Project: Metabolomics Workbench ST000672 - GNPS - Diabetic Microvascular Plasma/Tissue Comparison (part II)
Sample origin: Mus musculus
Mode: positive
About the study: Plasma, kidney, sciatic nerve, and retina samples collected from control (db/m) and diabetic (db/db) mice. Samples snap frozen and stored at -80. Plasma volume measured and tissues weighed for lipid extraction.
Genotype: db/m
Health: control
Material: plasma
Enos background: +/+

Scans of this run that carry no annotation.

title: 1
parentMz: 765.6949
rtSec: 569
productMz: [102.128, 468.411, 492.409, 493.430, 494.425, 520.446, 521.454, 522.457, 576.507, 580.539]
i: [27, 14, 25, 28, 51, 24, 15, 28, 28, 100]

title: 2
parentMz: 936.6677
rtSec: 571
productMz: [88.111, 575.504, 577.512, 603.548, 623.500, 629.544, 835.607, 851.609, 876.535, 936.661]
i: [2, 15, 1, 1, 3, 1, 2, 2, 2, 100]

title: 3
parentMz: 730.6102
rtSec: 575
productMz: [161.131, 175.147, 241.198, 243.209, 313.285, 327.227, 368.170, 369.352, 589.557, 730.621]
i: [4, 3, 3, 4, 3, 5, 5, 100, 3, 92]

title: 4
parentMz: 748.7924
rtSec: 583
productMz: [88.114, 184.074, 493.460, 493.469, 629.517, 713.688, 713.726, 731.753, 731.778, 748.791]
i: [34, 9, 8, 13, 21, 10, 6, 38, 18, 100]

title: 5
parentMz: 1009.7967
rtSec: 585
productMz: [59.063, 184.071, 897.677, 924.718, 949.719, 951.729, 964.708, 992.811, 1009.790]
i: [2, 1, 1, 12, 3, 1, 1, 1, 100]

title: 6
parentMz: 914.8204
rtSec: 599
productMz: [88.113, 100.114, 575.490, 577.524, 601.523, 603.534, 615.500, 897.751, 911.853, 914.812]
i: [15, 1, 1, 1, 2, 10, 1, 4, 1, 100]

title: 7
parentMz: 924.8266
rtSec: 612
productMz: [577.517, 578.523, 579.526, 603.532, 604.539, 605.543, 624.507, 625.513, 651.530, 907.767]
i: [59, 76, 69, 40, 73, 74, 43, 69, 52, 100]

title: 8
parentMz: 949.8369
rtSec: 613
productMz: [575.503, 576.506, 602.522, 603.534, 604.538, 650.521, 651.536, 652.537, 676.538, 932.777]
i: [53, 81, 30, 26, 44, 48, 21, 41, 38, 100]

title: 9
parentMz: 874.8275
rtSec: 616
productMz: [263.237, 575.502, 577.517, 578.523, 579.524, 600.505, 601.518, 603.533, 839.745, 857.759]
i: [4, 100, 74, 6, 6, 5, 84, 48, 4, 24]

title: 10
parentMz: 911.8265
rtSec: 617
productMz: [577.519, 578.522, 590.520, 591.532, 592.537, 611.500, 612.507, 637.520, 638.522, 894.762]
i: [65, 100, 20, 26, 48, 22, 48, 26, 66, 84]

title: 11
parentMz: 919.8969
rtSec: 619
productMz: [88.114, 89.117, 853.728, 916.907]
i: [100, 12, 1, 4]

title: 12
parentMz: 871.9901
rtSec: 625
productMz: [184.075, 549.492, 551.508, 552.491, 575.507, 577.519, 589.519, 600.508, 784.591, 853.866]
i: [17, 29, 27, 10, 100, 47, 10, 14, 21, 19]

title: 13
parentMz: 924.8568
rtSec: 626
productMz: [313.257, 339.290, 577.519, 579.534, 603.536, 605.551, 623.504, 625.520, 651.535, 907.777]
i: [12, 6, 100, 5, 20, 35, 13, 37, 38, 34]

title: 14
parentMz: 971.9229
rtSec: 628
productMz: [88.114, 89.117, 954.816]
i: [100, 10, 4]

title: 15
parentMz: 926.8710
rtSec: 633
productMz: [339.289, 577.519, 579.534, 603.534, 605.551, 625.518, 627.534, 629.550, 653.550, 909.789]
i: [15, 78, 25, 99, 70, 40, 100, 10, 87, 94]

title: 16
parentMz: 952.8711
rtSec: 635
productMz: [313.256, 577.519, 605.550, 625.520, 629.549, 631.565, 651.534, 653.550, 679.565, 935.806]
i: [13, 44, 88, 42, 14, 73, 49, 76, 55, 100]

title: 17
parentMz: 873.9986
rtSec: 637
productMz: [184.074, 574.493, 575.511, 576.512, 578.528, 600.506, 786.590, 786.624, 838.756, 856.765]
i: [21, 31, 15, 81, 35, 45, 100, 26, 14, 18]

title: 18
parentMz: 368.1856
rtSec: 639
productMz: [88.114, 102.126, 140.045, 175.144, 222.978, 238.986, 281.096, 308.138, 313.292, 333.288]
i: [94, 58, 35, 20, 33, 100, 25, 52, 26, 27]

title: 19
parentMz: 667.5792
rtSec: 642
productMz: [135.117, 147.117, 161.133, 175.148, 233.227, 243.211, 244.214, 259.242, 369.352, 370.356]
i: [3, 4, 4, 2, 2, 3, 2, 2, 74, 100]

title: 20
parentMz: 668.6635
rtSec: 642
productMz: [135.117, 147.117, 148.120, 161.133, 162.136, 243.210, 244.214, 369.353, 370.356, 371.360]
i: [2, 3, 2, 3, 2, 2, 2, 46, 100, 77]

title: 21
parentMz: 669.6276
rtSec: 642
productMz: [147.115, 148.119, 161.132, 162.135, 244.217, 369.353, 370.355, 371.359, 372.363, 669.630]
i: [2, 2, 3, 3, 2, 26, 80, 100, 45, 53]

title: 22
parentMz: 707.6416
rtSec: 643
productMz: [59.063, 59.072, 132.133, 189.160, 385.369, 386.376, 707.640]
i: [31, 6, 4, 5, 22, 9, 100]

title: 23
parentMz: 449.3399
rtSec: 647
productMz: [59.063, 102.128, 366.205, 449.339]
i: [64, 12, 23, 100]

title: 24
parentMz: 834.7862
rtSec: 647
productMz: [184.074, 535.508, 537.524, 561.524, 563.543, 575.508, 577.518, 589.550, 774.588, 834.789]
i: [32, 12, 100, 83, 13, 18, 11, 12, 20, 88]

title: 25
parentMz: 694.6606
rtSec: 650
productMz: [147.117, 149.131, 161.131, 243.209, 369.353, 370.357, 371.360, 397.385, 579.534, 677.630]
i: [2, 1, 2, 1, 23, 37, 27, 33, 100, 2]

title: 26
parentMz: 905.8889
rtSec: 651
productMz: [576.509, 577.520, 578.523, 603.536, 604.540, 605.552, 606.555, 608.570, 631.568, 632.571]
i: [49, 33, 54, 38, 76, 52, 100, 54, 43, 95]

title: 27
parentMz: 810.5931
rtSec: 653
productMz: [184.071, 369.353, 370.349, 381.233, 537.523, 551.503, 565.555, 750.584, 793.775, 810.595]
i: [13, 3, 3, 3, 95, 14, 7, 13, 15, 100]

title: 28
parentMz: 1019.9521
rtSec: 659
productMz: [102.129, 147.119, 161.132, 243.212, 369.352, 651.602, 731.676, 737.701, 937.821, 1019.953]
i: [1, 1, 1, 1, 45, 1, 2, 4, 21, 100]

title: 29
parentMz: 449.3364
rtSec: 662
productMz: [59.064, 88.112, 102.126, 324.199, 449.336]
i: [58, 14, 33, 8, 100]

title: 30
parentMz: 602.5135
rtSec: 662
productMz: [88.080, 88.114, 212.130, 373.228, 384.320, 507.141, 602.516]
i: [2, 48, 3, 2, 3, 2, 100]

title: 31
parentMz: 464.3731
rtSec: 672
productMz: [74.098, 88.111, 292.159, 342.016, 343.021, 429.090, 431.089, 447.112, 447.129, 464.371]
i: [65, 21, 5, 4, 10, 7, 10, 14, 12, 100]

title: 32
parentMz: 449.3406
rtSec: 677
productMz: [59.066, 102.125, 449.337]
i: [27, 2, 100]

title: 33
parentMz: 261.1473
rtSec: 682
productMz: [98.976, 99.980, 122.951, 139.998, 158.991, 159.033, 159.994, 160.007, 200.927, 242.975]
i: [100, 34, 14, 17, 18, 24, 32, 24, 27, 42]

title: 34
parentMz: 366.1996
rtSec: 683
productMz: [88.113, 181.073, 201.044, 223.104, 254.896, 279.093, 331.271, 347.947, 348.298, 366.198]
i: [46, 2, 17, 4, 4, 100, 4, 2, 5, 23]

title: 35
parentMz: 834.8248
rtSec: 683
productMz: [184.073, 533.530, 535.544, 549.498, 561.561, 563.577, 589.591, 775.528, 817.823, 834.829]
i: [26, 8, 70, 3, 75, 18, 4, 5, 4, 100]

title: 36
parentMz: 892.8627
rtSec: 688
productMz: [577.521, 591.571, 593.587, 605.550, 619.601, 621.621, 647.633, 857.712, 875.843, 892.864]
i: [18, 25, 100, 8, 92, 22, 6, 4, 17, 100]

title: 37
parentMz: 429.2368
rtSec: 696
productMz: [88.114, 102.127, 103.131, 163.111, 165.091, 302.969, 368.931, 368.954, 371.166, 429.240]
i: [8, 10, 6, 5, 16, 4, 3, 4, 4, 100]

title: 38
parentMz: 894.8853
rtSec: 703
productMz: [549.490, 551.506, 565.561, 579.529, 593.590, 621.615, 649.650, 809.588, 877.858, 894.880]
i: [4, 7, 2, 6, 19, 100, 7, 3, 10, 59]

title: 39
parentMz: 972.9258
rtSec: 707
productMz: [601.521, 603.537, 645.619, 647.637, 671.635, 673.651, 675.666, 955.908, 956.007, 972.932]
i: [7, 5, 5, 4, 15, 40, 78, 20, 3, 100]

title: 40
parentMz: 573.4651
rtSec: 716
productMz: [59.063, 88.115, 415.265, 453.170, 513.176, 513.200, 573.469]
i: [20, 4, 3, 2, 2, 2, 100]

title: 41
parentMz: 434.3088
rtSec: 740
productMz: [88.113, 102.128, 296.916, 349.194, 351.210, 356.937, 356.970, 373.967, 399.322, 434.309]
i: [52, 9, 12, 5, 13, 17, 7, 16, 6, 100]

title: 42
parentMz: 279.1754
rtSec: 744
productMz: [88.114, 98.976, 149.023, 158.997, 159.033, 173.052, 201.047, 205.086, 219.055, 219.091]
i: [8, 100, 50, 44, 60, 3, 25, 5, 18, 17]

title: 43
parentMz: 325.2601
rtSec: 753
productMz: [88.113, 181.062, 196.148, 223.108, 224.141, 238.153, 242.186, 264.990, 265.005, 325.257]
i: [100, 5, 5, 12, 5, 10, 11, 9, 5, 97]

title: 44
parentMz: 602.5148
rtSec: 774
productMz: [88.114, 212.118, 385.324, 417.254, 441.380, 525.225, 537.253, 584.251, 585.439, 602.511]
i: [34, 6, 3, 2, 1, 5, 2, 1, 1, 100]

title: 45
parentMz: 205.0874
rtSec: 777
productMz: [122.941, 127.956, 128.956, 145.052, 163.969, 169.967, 170.968, 186.994, 187.996, 205.084]
i: [24, 72, 46, 25, 85, 100, 77, 69, 43, 38]

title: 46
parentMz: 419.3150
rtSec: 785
productMz: [71.088, 85.104, 88.114, 89.118, 149.023, 275.167, 336.197, 358.955, 359.027, 419.315]
i: [9, 9, 17, 8, 77, 11, 19, 13, 9, 100]

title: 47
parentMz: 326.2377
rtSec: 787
productMz: [88.113, 89.118, 102.126, 107.968, 183.079, 239.143, 265.953, 265.964, 266.182, 309.229]
i: [100, 7, 7, 7, 8, 6, 15, 6, 8, 21]

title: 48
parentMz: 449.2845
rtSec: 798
productMz: [59.063, 88.111, 102.128, 388.958, 389.138, 449.289]
i: [90, 2, 4, 4, 1, 100]

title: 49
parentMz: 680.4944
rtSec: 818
productMz: [439.206, 495.268, 551.331, 607.392, 663.455]
i: [5, 21, 23, 33, 100]

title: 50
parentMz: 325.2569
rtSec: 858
productMz: [84.084, 88.113, 102.129, 181.061, 208.171, 223.110, 238.155, 242.186, 264.990, 325.259]
i: [6, 100, 6, 7, 7, 12, 24, 19, 15, 59]

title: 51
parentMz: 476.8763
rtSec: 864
productMz: [88.115]
i: [100]

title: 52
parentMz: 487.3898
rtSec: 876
productMz: [59.063, 88.113, 89.117, 97.075, 102.127]
i: [5, 100, 13, 21, 20]

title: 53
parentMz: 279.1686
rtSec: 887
productMz: [88.113, 98.976, 149.023, 158.996, 159.033, 201.046, 205.086, 219.018, 219.055, 219.090]
i: [10, 100, 46, 44, 59, 23, 5, 3, 19, 16]

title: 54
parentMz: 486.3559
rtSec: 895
productMz: [59.061, 88.113, 399.250, 486.355]
i: [2, 30, 5, 100]

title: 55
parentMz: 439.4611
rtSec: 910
productMz: [88.114, 102.129, 338.196, 352.216, 352.362, 357.146, 379.173, 398.296, 422.353, 439.460]
i: [100, 16, 21, 8, 12, 16, 8, 7, 11, 73]

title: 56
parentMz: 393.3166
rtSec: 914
productMz: [71.088, 149.023, 150.027, 151.029, 167.033, 168.036, 169.040, 280.163, 281.166, 333.010]
i: [4, 100, 90, 57, 10, 12, 8, 7, 10, 4]

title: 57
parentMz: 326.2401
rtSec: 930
productMz: [88.113, 107.967, 181.016, 239.140, 265.960, 265.985, 284.197, 309.199, 309.234, 326.241]
i: [98, 13, 7, 5, 16, 16, 5, 5, 27, 100]

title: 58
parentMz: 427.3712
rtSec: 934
productMz: [88.113, 102.129, 139.109, 185.117, 262.980, 315.251, 323.021, 344.982, 367.045, 367.093]
i: [44, 30, 17, 100, 19, 27, 24, 46, 17, 39]

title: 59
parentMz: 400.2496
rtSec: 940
productMz: [88.113, 102.128, 121.065, 235.939, 271.155, 276.957, 338.979, 339.961, 383.282, 400.250]
i: [100, 3, 3, 3, 19, 3, 3, 10, 18, 56]

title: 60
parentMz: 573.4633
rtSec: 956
productMz: [59.064, 88.112, 102.126, 413.262, 413.275, 415.276, 453.192, 513.190, 573.468]
i: [17, 2, 1, 1, 2, 6, 3, 2, 100]
